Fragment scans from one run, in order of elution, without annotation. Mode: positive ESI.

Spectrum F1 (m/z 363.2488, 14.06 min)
233.128, 53; 263.152, 100; 293.196, 302; 303.212, 999; 303.828, 54; 307.139, 47; 331.226, 153; 345.196, 146

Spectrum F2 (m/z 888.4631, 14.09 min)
419.227, 92; 493.270, 999; 569.294, 74; 703.416, 414; 737.301, 320; 777.435, 706; 871.470, 160

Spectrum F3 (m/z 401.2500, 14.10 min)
98.984, 999; 100.049, 140; 100.988, 316; 101.096, 855; 124.999, 393; 143.009, 812; 145.014, 297; 169.807, 139; 199.072, 946; 200.074, 426; 201.076, 690; 256.015, 144

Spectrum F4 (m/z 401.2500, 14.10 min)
199.039, 85; 200.029, 66; 201.065, 78; 299.163, 220; 300.166, 515; 301.125, 999; 301.730, 44

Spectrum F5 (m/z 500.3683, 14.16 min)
359.238, 999; 482.256, 185; 483.318, 199

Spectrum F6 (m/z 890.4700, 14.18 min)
419.339, 54; 420.159, 62; 493.271, 377; 494.263, 701; 495.262, 579; 570.327, 82; 704.449, 232; 705.415, 560; 737.582, 40; 738.459, 154; 739.414, 284; 778.414, 247; 779.434, 999; 855.463, 287; 872.536, 184; 873.505, 435

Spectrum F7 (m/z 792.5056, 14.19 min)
184.010, 49; 607.584, 124; 651.568, 227; 749.519, 999

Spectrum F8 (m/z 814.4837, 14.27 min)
629.590, 426; 753.554, 63; 754.549, 78; 795.578, 42; 796.563, 999; 797.559, 312

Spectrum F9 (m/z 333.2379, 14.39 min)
151.030, 54; 233.115, 303; 249.163, 82; 250.148, 46; 259.125, 47; 263.132, 747; 270.277, 59; 275.182, 52; 276.264, 45; 277.124, 167; 287.200, 110; 291.138, 45; 297.179, 73; 303.211, 312; 305.182, 105; 314.280, 215; 315.204, 999; 316.170, 61

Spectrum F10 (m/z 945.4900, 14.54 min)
458.260, 50; 475.247, 161; 476.308, 150; 493.238, 882; 494.264, 999; 570.387, 48; 738.340, 98; 741.479, 63; 742.405, 410; 759.525, 69; 760.496, 529; 777.523, 100; 778.448, 517; 910.425, 440; 927.479, 53; 928.574, 159

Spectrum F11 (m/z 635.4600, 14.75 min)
575.436, 109; 617.541, 695; 618.430, 999; 619.111, 41

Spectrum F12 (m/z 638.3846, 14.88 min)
577.442, 45; 578.477, 62; 619.408, 55; 620.456, 999; 621.439, 425

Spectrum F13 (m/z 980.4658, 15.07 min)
226.986, 85; 493.283, 999; 511.233, 442; 737.531, 60; 777.465, 648; 795.395, 780; 962.433, 91; 963.577, 184

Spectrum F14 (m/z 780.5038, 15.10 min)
235.031, 110; 279.062, 47; 291.149, 134; 335.190, 69; 637.343, 44; 719.515, 47; 720.507, 668; 763.487, 999

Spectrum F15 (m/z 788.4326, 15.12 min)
183.988, 217; 419.199, 85; 603.541, 142; 677.367, 339; 753.367, 999; 754.150, 49

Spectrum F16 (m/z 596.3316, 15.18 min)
184.031, 999

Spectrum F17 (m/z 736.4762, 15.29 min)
235.050, 94; 279.082, 47; 291.191, 141; 335.214, 73; 593.331, 49; 675.548, 42; 676.487, 440; 719.484, 999

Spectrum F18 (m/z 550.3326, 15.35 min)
265.145, 129; 409.294, 51; 462.023, 40; 506.347, 82; 507.258, 354; 514.445, 52; 532.373, 167; 533.329, 999; 541.532, 898

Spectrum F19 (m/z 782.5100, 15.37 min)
184.052, 73; 235.032, 266; 236.023, 112; 247.135, 70; 279.078, 100; 280.078, 56; 291.178, 269; 292.168, 230; 293.181, 86; 335.217, 120; 336.196, 145; 337.195, 64; 638.327, 73; 639.315, 63; 722.520, 59; 723.506, 282; 764.482, 618; 765.505, 999

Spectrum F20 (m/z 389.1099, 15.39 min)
297.058, 171; 305.075, 70; 315.117, 220; 317.147, 85; 319.204, 63; 329.172, 77; 331.167, 69; 332.192, 95; 333.168, 417; 343.157, 163; 345.225, 70; 351.123, 219; 352.181, 174; 353.178, 449; 361.164, 188; 370.212, 195; 371.191, 999; 372.141, 148

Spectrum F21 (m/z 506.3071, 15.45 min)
265.156, 89; 407.194, 60; 488.427, 114; 489.339, 999

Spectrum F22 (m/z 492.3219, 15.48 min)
421.297, 120; 422.261, 70; 436.246, 62; 456.275, 54; 474.307, 121; 475.285, 999; 483.761, 100

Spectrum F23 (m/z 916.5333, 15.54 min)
194.986, 70; 238.981, 109; 247.233, 151; 255.102, 58; 283.045, 524; 289.245, 60; 291.188, 580; 299.148, 96; 317.219, 88; 327.078, 200; 335.215, 321; 343.295, 58; 371.073, 79; 415.201, 59; 503.197, 71; 773.407, 126; 898.641, 80; 899.553, 999

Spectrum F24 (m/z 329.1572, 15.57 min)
213.005, 214; 216.975, 139; 259.108, 56; 269.086, 357; 273.034, 999; 311.168, 56

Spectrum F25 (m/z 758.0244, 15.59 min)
184.026, 397; 339.977, 999; 599.365, 57; 739.498, 133; 740.601, 390; 741.548, 195

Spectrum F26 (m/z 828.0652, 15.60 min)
339.982, 436; 453.997, 999; 628.567, 76; 811.036, 581

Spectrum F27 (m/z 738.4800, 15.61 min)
235.057, 145; 236.058, 92; 237.058, 47; 279.075, 68; 280.099, 44; 291.184, 158; 292.192, 163; 293.184, 77; 335.230, 61; 336.233, 80; 337.211, 55; 594.346, 44; 595.320, 81; 720.552, 134; 721.499, 999

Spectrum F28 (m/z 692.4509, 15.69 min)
235.107, 124; 279.138, 61; 291.219, 173; 335.263, 106; 549.336, 84; 632.506, 154; 675.484, 999

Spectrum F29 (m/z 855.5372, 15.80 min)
296.168, 247; 340.216, 223; 384.250, 183; 440.345, 250; 471.332, 224; 484.365, 381; 515.356, 170; 528.398, 491; 572.425, 355; 616.472, 370; 660.481, 194; 704.522, 999; 707.442, 198; 720.505, 206; 721.503, 241; 748.556, 219; 764.554, 557; 838.644, 213

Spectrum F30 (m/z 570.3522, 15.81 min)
184.026, 980; 511.248, 131; 552.350, 999; 553.373, 81; 561.600, 55

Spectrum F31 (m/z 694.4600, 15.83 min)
235.061, 121; 236.065, 96; 237.073, 51; 279.076, 60; 280.103, 50; 291.173, 140; 292.182, 131; 293.201, 100; 335.232, 69; 336.239, 89; 337.244, 68; 550.288, 53; 551.303, 97; 676.467, 50; 677.457, 999

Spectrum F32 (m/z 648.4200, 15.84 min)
235.081, 61; 291.220, 87; 335.245, 48; 505.267, 75; 587.436, 55; 588.459, 194; 630.470, 106; 631.438, 999; 632.105, 41

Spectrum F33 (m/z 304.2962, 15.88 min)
86.097, 40; 91.047, 124; 122.033, 646; 212.187, 905; 233.097, 81; 242.197, 105; 244.149, 400; 248.100, 204; 256.231, 999; 268.203, 43; 285.178, 98; 286.229, 577; 287.164, 160

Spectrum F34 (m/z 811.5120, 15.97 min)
296.183, 410; 340.233, 270; 384.256, 195; 428.295, 175; 440.314, 320; 471.322, 245; 484.380, 581; 515.371, 252; 528.428, 448; 572.450, 497; 616.466, 192; 660.501, 999; 663.430, 165; 676.507, 238; 677.450, 241; 704.556, 242; 720.540, 619; 794.552, 193

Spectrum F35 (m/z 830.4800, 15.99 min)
196.995, 99; 235.113, 89; 241.012, 130; 247.245, 179; 283.051, 219; 284.071, 100; 285.058, 490; 291.215, 730; 292.189, 157; 299.228, 86; 317.222, 84; 329.072, 150; 335.206, 284; 336.289, 102; 686.469, 80; 687.437, 164; 812.500, 593; 813.503, 999

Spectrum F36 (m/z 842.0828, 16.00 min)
339.973, 286; 468.033, 999; 825.012, 443

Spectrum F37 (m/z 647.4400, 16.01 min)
147.064, 43; 165.020, 54; 191.016, 96; 209.076, 56; 235.080, 325; 247.160, 83; 255.122, 50; 279.075, 147; 291.184, 493; 317.218, 63; 323.100, 84; 335.246, 298; 505.255, 350; 587.407, 498; 630.408, 873; 631.450, 999

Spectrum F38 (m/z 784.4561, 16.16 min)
195.010, 109; 235.090, 81; 238.989, 129; 247.146, 172; 255.116, 66; 273.191, 62; 279.188, 69; 283.033, 671; 289.198, 61; 291.182, 749; 299.150, 72; 317.235, 103; 327.051, 228; 335.215, 413; 371.110, 76; 415.128, 83; 641.299, 274; 767.436, 999

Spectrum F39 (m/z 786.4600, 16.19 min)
184.034, 466; 197.002, 96; 235.076, 68; 241.004, 78; 247.183, 155; 283.049, 170; 284.049, 94; 285.041, 501; 291.204, 683; 292.206, 173; 317.186, 82; 329.098, 161; 335.215, 379; 336.243, 102; 417.189, 69; 643.320, 260; 768.591, 377; 769.475, 999

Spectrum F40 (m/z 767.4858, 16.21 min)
296.153, 457; 310.181, 178; 340.186, 320; 384.211, 217; 427.312, 186; 440.314, 499; 471.301, 367; 472.279, 176; 484.336, 397; 515.313, 208; 528.388, 515; 572.435, 229; 616.444, 999; 633.383, 234; 660.468, 220; 676.455, 475; 704.450, 188; 750.470, 266

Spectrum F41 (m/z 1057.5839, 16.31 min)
387.205, 472; 389.278, 158; 528.269, 999; 529.438, 83; 530.323, 314; 552.259, 97; 1039.522, 46

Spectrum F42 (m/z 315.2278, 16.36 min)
89.125, 60; 117.035, 999; 121.024, 67; 133.018, 236; 165.053, 257; 177.064, 70; 187.043, 73; 193.067, 145; 195.052, 49; 209.067, 366; 227.095, 76; 245.117, 157; 253.149, 41; 259.059, 75; 271.164, 73; 297.152, 239

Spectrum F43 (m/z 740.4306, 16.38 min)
150.926, 127; 194.963, 132; 235.062, 79; 239.009, 120; 247.130, 165; 255.087, 76; 279.096, 75; 283.022, 632; 291.169, 769; 299.120, 69; 317.205, 83; 327.043, 229; 335.204, 430; 371.113, 96; 415.105, 76; 597.248, 391; 722.657, 80; 723.421, 999

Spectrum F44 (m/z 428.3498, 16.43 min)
243.023, 122; 271.130, 48; 285.054, 47; 299.130, 652; 318.950, 72; 340.989, 83; 354.981, 999; 382.216, 271; 393.215, 49; 397.239, 151; 410.257, 280; 411.247, 270

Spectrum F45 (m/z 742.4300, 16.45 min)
152.956, 149; 196.982, 94; 240.984, 87; 247.138, 162; 283.040, 134; 284.028, 77; 285.035, 490; 291.180, 662; 292.174, 131; 317.183, 73; 329.078, 162; 335.192, 337; 336.216, 71; 373.081, 71; 598.298, 83; 599.261, 325; 724.425, 298; 725.418, 999

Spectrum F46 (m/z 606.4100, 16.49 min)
235.049, 196; 236.055, 129; 237.067, 66; 265.183, 94; 279.060, 75; 280.095, 70; 291.171, 172; 292.181, 214; 293.184, 109; 335.190, 105; 336.217, 158; 337.217, 100; 409.175, 75; 461.224, 97; 462.245, 305; 463.229, 315; 588.371, 412; 589.391, 999

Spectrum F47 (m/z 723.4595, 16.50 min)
239.138, 204; 296.176, 534; 310.219, 196; 340.235, 413; 384.256, 204; 427.340, 260; 428.303, 223; 440.344, 456; 471.367, 382; 484.378, 579; 515.390, 311; 528.419, 243; 559.378, 202; 572.421, 999; 589.395, 252; 632.479, 501; 660.506, 218; 706.495, 358

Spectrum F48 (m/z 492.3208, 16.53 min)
421.307, 124; 422.286, 63; 432.327, 41; 436.236, 229; 474.333, 131; 475.307, 999; 483.876, 439

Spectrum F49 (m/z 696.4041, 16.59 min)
150.977, 294; 165.031, 85; 195.015, 126; 209.021, 97; 235.087, 77; 238.992, 124; 247.168, 124; 253.074, 63; 279.110, 54; 283.035, 513; 291.199, 688; 317.222, 64; 327.077, 176; 335.239, 356; 371.092, 109; 553.260, 636; 678.601, 100; 679.430, 999

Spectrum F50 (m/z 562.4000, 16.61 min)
418.223, 104; 419.227, 188; 544.461, 86; 545.396, 999; 546.022, 45

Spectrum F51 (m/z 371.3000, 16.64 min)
227.056, 351; 228.085, 475; 315.123, 79; 353.307, 192; 354.223, 999; 355.031, 107

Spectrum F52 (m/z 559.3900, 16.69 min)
416.298, 60; 417.264, 56; 418.281, 147; 499.353, 154; 542.375, 999

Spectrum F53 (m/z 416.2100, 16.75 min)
91.047, 40; 119.034, 999; 120.024, 616; 126.992, 87; 133.036, 58; 277.069, 44; 278.062, 87; 295.099, 173; 296.074, 268; 398.260, 92; 399.253, 128

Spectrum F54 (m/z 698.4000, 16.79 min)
152.949, 254; 165.034, 56; 196.988, 72; 209.062, 79; 235.102, 57; 241.026, 80; 247.169, 122; 279.115, 53; 285.057, 414; 291.200, 542; 292.188, 58; 317.273, 57; 329.092, 158; 335.221, 300; 373.118, 71; 554.348, 56; 555.246, 484; 681.381, 999

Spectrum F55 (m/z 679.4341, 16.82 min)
239.156, 216; 252.168, 183; 296.186, 564; 340.236, 338; 384.255, 249; 396.326, 196; 427.349, 303; 440.335, 572; 471.349, 401; 484.386, 183; 515.366, 365; 528.424, 999; 545.360, 216; 572.464, 185; 588.465, 406; 603.417, 159; 616.438, 238; 662.469, 287

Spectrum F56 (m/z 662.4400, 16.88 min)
160.997, 49; 204.983, 66; 209.018, 52; 235.043, 125; 247.119, 83; 249.020, 272; 255.066, 55; 279.044, 82; 291.160, 501; 293.062, 108; 305.169, 92; 317.168, 51; 335.166, 272; 337.115, 54; 505.217, 71; 519.267, 306; 644.726, 82; 645.408, 999

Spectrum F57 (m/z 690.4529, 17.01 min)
184.076, 229; 305.213, 122; 447.347, 92; 505.385, 133; 549.557, 151; 587.455, 510; 592.479, 94; 599.405, 139; 616.871, 100; 617.484, 352; 634.423, 97; 644.319, 97; 646.582, 86; 654.349, 127; 655.467, 288; 660.416, 155; 672.343, 999; 673.377, 865

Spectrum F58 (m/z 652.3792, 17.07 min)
150.936, 415; 165.030, 98; 194.985, 89; 209.060, 147; 235.076, 56; 238.989, 110; 247.156, 111; 253.061, 68; 279.111, 53; 283.035, 484; 291.190, 542; 317.223, 62; 327.055, 201; 335.225, 376; 371.086, 54; 509.200, 999; 634.742, 63; 635.387, 813

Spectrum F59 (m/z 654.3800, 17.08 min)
150.980, 271; 152.962, 345; 209.080, 202; 259.169, 161; 283.058, 228; 285.074, 435; 291.222, 646; 292.219, 255; 329.104, 184; 335.240, 431; 336.259, 172; 509.250, 193; 510.250, 512; 511.236, 999; 597.372, 293; 598.348, 182; 636.398, 645; 637.388, 902

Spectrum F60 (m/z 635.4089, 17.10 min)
239.128, 218; 252.158, 195; 296.189, 477; 310.215, 200; 340.228, 450; 396.303, 279; 427.278, 318; 440.331, 180; 441.349, 377; 471.321, 699; 484.370, 999; 501.326, 194; 528.426, 185; 544.402, 309; 559.363, 300; 572.403, 282; 617.427, 479; 618.440, 715

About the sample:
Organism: Homo sapiens
Instrument: LTQ Orbitrap Velos
Preparation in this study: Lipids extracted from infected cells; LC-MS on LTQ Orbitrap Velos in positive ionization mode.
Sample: strain: 2B4; time: 36 h post-infection; method: lipidomics, positive ionization, LTQ Orbitrap Velos; dose: MOI 5; treatment: icSARS-CoV delta ORF6 mutant infection; material: cells
Data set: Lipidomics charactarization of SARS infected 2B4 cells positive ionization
